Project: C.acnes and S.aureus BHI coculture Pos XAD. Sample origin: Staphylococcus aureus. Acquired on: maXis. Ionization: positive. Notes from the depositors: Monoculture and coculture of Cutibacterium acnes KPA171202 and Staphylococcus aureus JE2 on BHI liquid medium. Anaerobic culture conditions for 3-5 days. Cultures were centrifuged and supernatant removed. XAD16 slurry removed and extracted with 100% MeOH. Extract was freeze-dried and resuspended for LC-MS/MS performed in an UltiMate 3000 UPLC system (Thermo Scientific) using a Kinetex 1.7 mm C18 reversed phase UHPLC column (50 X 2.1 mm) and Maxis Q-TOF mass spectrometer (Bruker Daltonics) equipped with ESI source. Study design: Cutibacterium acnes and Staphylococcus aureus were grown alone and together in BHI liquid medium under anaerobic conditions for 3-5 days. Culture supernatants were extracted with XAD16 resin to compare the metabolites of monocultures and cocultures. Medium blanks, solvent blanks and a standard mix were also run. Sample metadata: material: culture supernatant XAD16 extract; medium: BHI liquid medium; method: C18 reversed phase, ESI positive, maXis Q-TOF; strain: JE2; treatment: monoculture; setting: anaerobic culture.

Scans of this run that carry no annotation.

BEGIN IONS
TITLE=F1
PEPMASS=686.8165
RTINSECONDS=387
167.083 145
212.102 152
229.155 999
230.159 104
245.113 244
384.137 69
406.193 173
440.250 214
441.249 88
453.159 100
534.218 123
622.034 132
623.042 66
647.297 82
END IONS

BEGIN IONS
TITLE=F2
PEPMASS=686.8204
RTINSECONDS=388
167.080 94
212.102 208
229.155 999
230.157 76
244.133 58
245.114 129
350.136 66
406.196 89
440.249 180
453.161 74
534.220 83
600.238 103
622.031 162
647.307 132
END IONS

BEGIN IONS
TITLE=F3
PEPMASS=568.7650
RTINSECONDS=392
141.101 137
155.082 241
169.097 175
183.114 128
186.125 999
187.118 167
201.123 286
214.117 205
231.097 175
247.133 117
284.122 518
299.099 228
312.150 186
397.208 437
END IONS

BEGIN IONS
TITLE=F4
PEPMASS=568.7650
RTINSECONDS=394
141.105 109
155.084 117
186.124 999
201.122 315
214.119 186
256.128 127
284.124 670
312.154 264
330.165 164
369.212 180
397.209 539
398.209 117
429.236 114
496.277 138
END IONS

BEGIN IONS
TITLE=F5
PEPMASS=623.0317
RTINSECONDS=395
273.133 100
289.942 78
331.953 111
351.959 92
393.968 225
413.976 166
415.972 131
455.984 214
475.993 231
477.988 471
540.005 998
541.009 134
558.015 351
623.031 999
END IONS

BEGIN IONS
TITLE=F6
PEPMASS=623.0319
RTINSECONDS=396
273.136 79
331.955 130
351.961 82
393.970 214
413.976 137
415.973 158
455.987 176
457.988 63
475.993 211
477.989 371
540.005 999
541.009 99
558.016 302
623.032 894
END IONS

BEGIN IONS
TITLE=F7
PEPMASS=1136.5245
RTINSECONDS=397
284.128 270
397.205 397
496.272 254
497.281 101
610.315 219
625.324 128
709.386 261
825.434 527
826.451 162
923.409 813
924.420 409
1038.542 268
1039.538 140
1136.531 999
END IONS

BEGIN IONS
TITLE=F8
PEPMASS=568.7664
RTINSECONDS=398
141.103 111
155.082 136
169.099 134
186.124 999
187.127 112
201.124 327
214.119 237
284.125 555
312.155 278
330.164 102
369.213 156
397.208 363
429.232 95
496.277 119
END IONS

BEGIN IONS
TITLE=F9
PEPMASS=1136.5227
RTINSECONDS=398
284.124 298
397.208 389
398.210 137
496.276 334
610.318 327
625.318 196
640.295 162
709.387 342
825.438 682
826.434 240
923.414 999
924.412 480
1038.548 286
1136.528 961
END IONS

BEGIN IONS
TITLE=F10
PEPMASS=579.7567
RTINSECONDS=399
127.090 66
155.082 55
155.116 53
169.100 158
186.125 999
187.126 60
201.124 95
214.119 225
217.081 69
284.123 149
285.127 79
299.101 50
397.207 98
577.284 56
END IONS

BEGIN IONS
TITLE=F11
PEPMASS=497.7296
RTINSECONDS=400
116.072 999
136.078 630
211.145 127
231.066 150
233.125 510
244.092 205
248.088 257
261.124 164
328.122 141
331.129 127
359.120 517
399.324 251
443.160 202
478.195 161
END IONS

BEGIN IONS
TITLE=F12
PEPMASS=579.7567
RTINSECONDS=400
127.089 59
141.103 116
155.084 60
169.099 215
186.124 999
187.130 52
201.122 56
208.105 50
214.120 153
236.100 55
284.122 145
285.126 52
397.204 92
577.270 62
END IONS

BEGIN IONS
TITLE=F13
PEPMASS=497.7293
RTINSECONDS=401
116.073 999
136.078 479
211.142 208
233.130 611
244.090 362
248.089 261
261.128 269
279.137 202
331.121 211
359.116 528
391.158 274
399.326 260
417.333 278
461.167 240
END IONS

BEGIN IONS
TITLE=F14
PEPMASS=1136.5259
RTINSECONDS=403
284.124 282
397.207 443
496.274 338
610.318 286
625.320 162
709.388 246
825.435 562
826.438 303
923.412 995
924.416 458
925.418 177
1038.546 230
1039.548 172
1136.525 999
END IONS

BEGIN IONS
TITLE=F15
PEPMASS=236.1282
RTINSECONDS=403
103.055 189
120.082 999
121.084 249
131.055 64
135.081 42
149.061 54
174.053 41
181.994 40
190.933 47
208.931 48
END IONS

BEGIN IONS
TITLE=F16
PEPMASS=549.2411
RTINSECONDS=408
195.077 169
198.087 144
216.095 115
229.155 999
230.159 163
241.083 301
244.093 405
342.154 104
351.127 121
355.130 238
373.131 105
484.167 173
501.191 105
502.208 99
END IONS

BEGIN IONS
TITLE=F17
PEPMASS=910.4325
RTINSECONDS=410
169.134 51
215.138 86
229.157 70
230.117 112
244.126 84
274.093 53
295.174 50
383.234 64
405.209 54
649.335 54
797.337 150
798.341 61
799.351 64
910.435 999
END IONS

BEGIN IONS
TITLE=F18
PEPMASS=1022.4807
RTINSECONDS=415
197.128 159
244.128 153
245.113 190
256.131 136
284.127 133
383.201 148
397.216 224
496.281 440
497.286 162
583.322 122
595.355 195
924.503 663
925.514 130
1022.492 999
END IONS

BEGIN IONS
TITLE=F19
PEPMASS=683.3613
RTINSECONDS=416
133.062 42
213.086 140
229.154 34
230.113 999
231.116 78
327.191 49
355.184 123
622.027 165
623.030 39
END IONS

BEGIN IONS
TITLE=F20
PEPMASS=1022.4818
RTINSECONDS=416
245.113 320
284.120 263
383.195 262
397.210 158
468.276 217
496.279 423
497.281 131
567.357 127
595.343 244
596.347 121
724.390 127
924.508 381
925.500 254
1022.488 999
END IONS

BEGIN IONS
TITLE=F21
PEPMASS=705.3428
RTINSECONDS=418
183.150 103
230.117 86
244.128 98
264.086 82
375.229 87
447.221 100
448.233 107
464.250 146
465.242 84
591.303 170
616.335 181
688.312 328
689.329 148
705.340 999
END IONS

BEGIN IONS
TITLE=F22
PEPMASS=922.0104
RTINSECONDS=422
147.082 70
211.142 73
229.157 72
245.121 114
256.069 56
283.144 64
312.186 61
329.195 56
379.169 62
440.260 82
500.064 67
681.333 65
920.321 71
922.017 999
END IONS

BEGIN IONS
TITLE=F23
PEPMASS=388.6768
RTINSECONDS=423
106.053 60
136.076 724
137.078 85
142.054 51
144.067 55
159.077 251
187.070 93
197.129 999
203.102 805
204.105 100
211.144 52
225.123 139
340.146 119
383.190 115
END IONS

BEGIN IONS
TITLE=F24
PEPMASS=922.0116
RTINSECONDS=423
101.071 70
213.122 71
229.110 81
230.116 115
245.102 72
285.130 70
344.180 112
368.148 85
491.248 89
798.321 82
799.329 77
820.303 124
821.284 115
922.010 999
END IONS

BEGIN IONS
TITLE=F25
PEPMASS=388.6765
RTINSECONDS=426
136.077 730
137.077 63
159.077 243
185.092 187
187.072 69
197.129 781
198.134 91
203.104 999
204.104 94
225.126 330
294.144 134
305.114 73
340.148 115
383.193 116
END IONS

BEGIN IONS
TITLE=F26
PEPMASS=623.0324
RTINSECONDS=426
289.946 59
331.952 115
351.958 108
393.969 192
413.975 108
415.971 128
455.988 183
475.993 237
477.991 341
478.990 53
540.006 958
541.008 122
558.015 331
623.031 999
END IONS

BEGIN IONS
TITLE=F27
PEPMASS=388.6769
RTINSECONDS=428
136.077 571
144.069 61
159.077 240
185.092 139
187.073 105
197.130 706
198.132 78
203.104 999
204.108 74
223.149 80
225.123 233
294.148 86
340.150 85
383.186 52
END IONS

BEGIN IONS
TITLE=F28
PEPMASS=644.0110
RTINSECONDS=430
203.096 62
215.135 96
229.155 999
230.159 59
244.102 58
244.126 66
257.148 153
340.186 236
341.184 71
388.189 146
416.178 68
417.180 58
626.228 57
644.011 232
END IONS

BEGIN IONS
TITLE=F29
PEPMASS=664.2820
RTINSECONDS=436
116.061 63
136.076 461
203.104 999
229.095 74
229.110 88
229.154 145
230.163 90
244.136 74
245.112 94
302.146 74
351.202 70
456.165 77
620.309 67
622.034 102
END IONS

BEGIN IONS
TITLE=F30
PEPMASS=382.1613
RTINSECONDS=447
139.052 632
140.055 117
149.069 70
168.983 63
178.103 53
187.002 50
204.062 53
207.113 999
208.118 159
225.161 56
228.125 55
263.109 53
335.129 65
336.232 55
END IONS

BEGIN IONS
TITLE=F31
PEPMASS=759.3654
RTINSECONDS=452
140.071 149
148.060 103
227.112 76
229.155 999
230.156 91
245.120 69
257.103 86
264.091 93
284.149 76
302.169 81
344.179 143
360.191 118
411.179 157
471.214 75
END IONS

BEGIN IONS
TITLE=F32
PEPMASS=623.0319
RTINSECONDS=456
289.941 79
331.953 107
351.961 88
393.970 261
413.977 171
415.973 141
455.988 197
457.981 64
475.994 201
477.989 338
540.007 999
541.010 157
558.016 304
623.033 937
END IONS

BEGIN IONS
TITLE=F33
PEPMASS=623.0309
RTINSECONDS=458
289.945 74
331.953 140
351.959 99
393.970 219
413.977 121
415.973 138
455.987 211
457.987 71
475.993 187
477.990 342
540.006 999
541.007 98
558.016 341
623.032 956
END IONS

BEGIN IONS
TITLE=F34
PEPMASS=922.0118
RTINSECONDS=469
140.070 82
183.151 79
215.142 102
227.102 76
229.158 78
244.128 138
277.129 59
326.211 84
330.212 57
346.186 59
577.273 73
821.309 103
920.394 54
922.011 999
END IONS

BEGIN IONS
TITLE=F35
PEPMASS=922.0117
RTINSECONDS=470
119.053 41
189.088 47
198.121 41
229.157 146
243.136 42
373.181 44
473.251 41
577.278 62
644.025 44
789.977 69
820.335 50
842.296 46
920.426 42
922.012 999
END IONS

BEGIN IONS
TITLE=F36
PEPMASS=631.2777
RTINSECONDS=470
147.074 145
184.078 289
201.124 76
211.142 112
229.099 999
229.160 97
230.104 192
240.104 84
241.078 94
258.107 116
259.106 91
283.141 130
375.177 78
485.197 90
END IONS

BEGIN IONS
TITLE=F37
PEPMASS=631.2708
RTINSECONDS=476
147.076 82
183.094 161
183.151 72
184.073 213
185.081 109
229.096 999
229.155 96
230.098 374
240.099 111
241.079 96
255.147 62
258.106 172
328.162 61
356.163 82
END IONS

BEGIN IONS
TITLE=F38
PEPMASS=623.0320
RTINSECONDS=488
329.958 83
331.953 149
351.960 89
393.971 216
413.978 121
415.974 117
455.987 198
457.983 76
475.993 216
477.988 459
540.006 999
541.006 95
558.017 319
623.034 815
END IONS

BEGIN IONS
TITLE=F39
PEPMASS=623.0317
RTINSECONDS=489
331.952 96
351.961 93
393.972 234
413.975 153
415.971 164
455.985 181
457.983 63
475.990 205
477.991 358
478.983 54
540.007 865
541.011 88
558.016 343
623.033 999
END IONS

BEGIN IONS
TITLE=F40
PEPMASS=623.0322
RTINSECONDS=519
287.948 73
331.954 117
351.961 104
393.971 212
413.975 125
415.972 119
455.987 180
457.982 76
475.993 236
477.989 368
540.006 999
541.009 115
558.018 326
623.032 934
END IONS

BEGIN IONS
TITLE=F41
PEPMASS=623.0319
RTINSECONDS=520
289.944 75
331.955 109
351.959 130
393.970 264
413.974 191
415.970 178
455.988 216
457.982 87
475.992 223
477.988 455
540.006 999
541.007 166
558.015 372
623.032 892
END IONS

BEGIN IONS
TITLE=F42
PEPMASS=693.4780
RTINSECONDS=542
159.084 43
229.051 91
229.154 50
285.151 45
305.240 44
434.161 53
463.262 47
577.271 86
638.330 45
693.478 999
END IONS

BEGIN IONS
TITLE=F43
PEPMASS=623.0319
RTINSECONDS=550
289.941 85
331.955 137
351.959 94
393.969 234
413.974 155
415.973 177
455.988 175
457.984 82
475.994 252
477.988 440
540.006 991
541.011 126
558.014 370
623.031 999
END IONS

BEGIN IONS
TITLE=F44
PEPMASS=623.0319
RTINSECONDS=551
289.948 70
331.954 108
351.958 103
393.970 254
413.977 210
415.974 167
455.986 177
457.985 70
475.996 256
477.990 465
540.005 999
541.010 117
558.017 349
623.033 910
END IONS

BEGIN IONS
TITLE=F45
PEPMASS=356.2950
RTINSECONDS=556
101.044 711
118.978 365
119.055 999
135.054 423
144.083 586
147.087 485
149.063 701
183.110 596
193.126 403
197.083 413
213.160 763
225.069 399
242.007 437
315.269 413
END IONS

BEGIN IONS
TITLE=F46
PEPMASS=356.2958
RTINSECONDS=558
101.043 573
102.023 309
103.003 305
108.019 309
108.083 284
119.055 999
129.071 360
133.067 544
144.084 322
169.095 301
229.198 334
354.410 343
END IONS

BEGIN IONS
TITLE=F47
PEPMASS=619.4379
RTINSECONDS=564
289.944 56
331.955 107
351.956 67
393.969 176
413.977 121
415.971 138
455.987 193
457.983 84
475.991 242
477.988 337
540.005 999
541.011 65
558.015 359
619.439 933
END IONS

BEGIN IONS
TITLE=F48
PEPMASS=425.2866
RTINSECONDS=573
110.067 23
114.069 23
127.117 20
149.020 26
154.036 23
171.016 24
193.132 21
223.106 31
273.056 21
285.073 22
324.331 39
335.141 22
423.245 30
425.286 999
END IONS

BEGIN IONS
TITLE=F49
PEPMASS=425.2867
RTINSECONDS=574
131.002 22
172.022 28
209.086 26
251.114 23
299.335 21
308.053 21
315.062 22
425.286 999
END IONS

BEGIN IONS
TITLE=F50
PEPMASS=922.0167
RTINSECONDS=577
297.088 58
401.201 159
547.288 56
550.501 63
551.500 54
578.295 78
918.419 57
922.016 999
END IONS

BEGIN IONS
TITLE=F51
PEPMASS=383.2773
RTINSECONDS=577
112.079 83
126.091 128
180.108 95
208.101 102
234.114 97
236.126 91
263.103 122
263.142 102
279.172 102
291.167 424
336.228 352
337.232 109
381.286 353
383.280 999
END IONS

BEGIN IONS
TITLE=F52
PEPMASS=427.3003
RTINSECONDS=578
103.019 53
125.099 75
167.103 61
171.015 102
189.018 66
227.044 51
233.123 49
278.209 56
296.149 47
315.116 55
324.325 52
365.155 50
425.294 103
427.305 999
END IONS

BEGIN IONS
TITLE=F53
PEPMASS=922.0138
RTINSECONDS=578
145.094 60
324.185 55
355.136 63
401.202 130
401.238 68
473.278 79
577.278 94
922.011 999
END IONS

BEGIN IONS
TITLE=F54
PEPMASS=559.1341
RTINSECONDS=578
132.103 75
225.044 113
225.061 174
226.113 102
287.004 96
301.064 111
302.061 125
305.024 67
355.065 103
356.050 69
357.065 181
476.344 128
557.270 69
559.131 999
END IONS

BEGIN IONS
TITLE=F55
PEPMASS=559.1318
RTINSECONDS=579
136.081 68
225.048 203
226.039 71
227.040 146
255.121 64
285.034 67
286.008 84
291.058 74
299.058 112
301.058 120
357.065 152
476.338 118
476.369 77
559.130 999
END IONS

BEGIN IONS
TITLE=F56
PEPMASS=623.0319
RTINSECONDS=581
289.944 74
291.938 62
331.953 118
351.961 92
393.971 238
413.974 137
415.972 114
455.985 215
475.994 236
477.990 374
540.006 999
541.010 100
558.015 329
623.032 857
END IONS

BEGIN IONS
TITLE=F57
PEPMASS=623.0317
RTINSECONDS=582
287.947 61
289.941 60
331.954 127
351.960 71
393.970 225
413.977 147
415.972 122
455.988 178
475.992 226
477.987 389
540.007 965
541.008 114
558.016 317
623.031 999
END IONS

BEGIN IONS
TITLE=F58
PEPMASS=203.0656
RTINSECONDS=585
96.048 115
105.074 74
128.060 88
131.061 68
138.053 73
157.081 70
159.098 133
162.105 69
163.034 102
164.040 132
165.035 95
170.060 73
188.039 169
203.064 999
END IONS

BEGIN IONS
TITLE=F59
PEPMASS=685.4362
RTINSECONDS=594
174.974 30
215.136 71
229.153 53
243.130 32
327.341 32
353.265 189
354.270 45
409.238 51
410.248 33
469.227 30
475.337 46
508.307 37
622.036 30
685.437 999
END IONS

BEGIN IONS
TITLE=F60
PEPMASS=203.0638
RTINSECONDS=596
137.030 56
138.056 52
144.066 60
144.084 53
156.176 89
158.064 60
158.104 57
159.091 172
160.090 104
161.099 65
162.076 79
163.035 116
188.039 134
203.065 999
END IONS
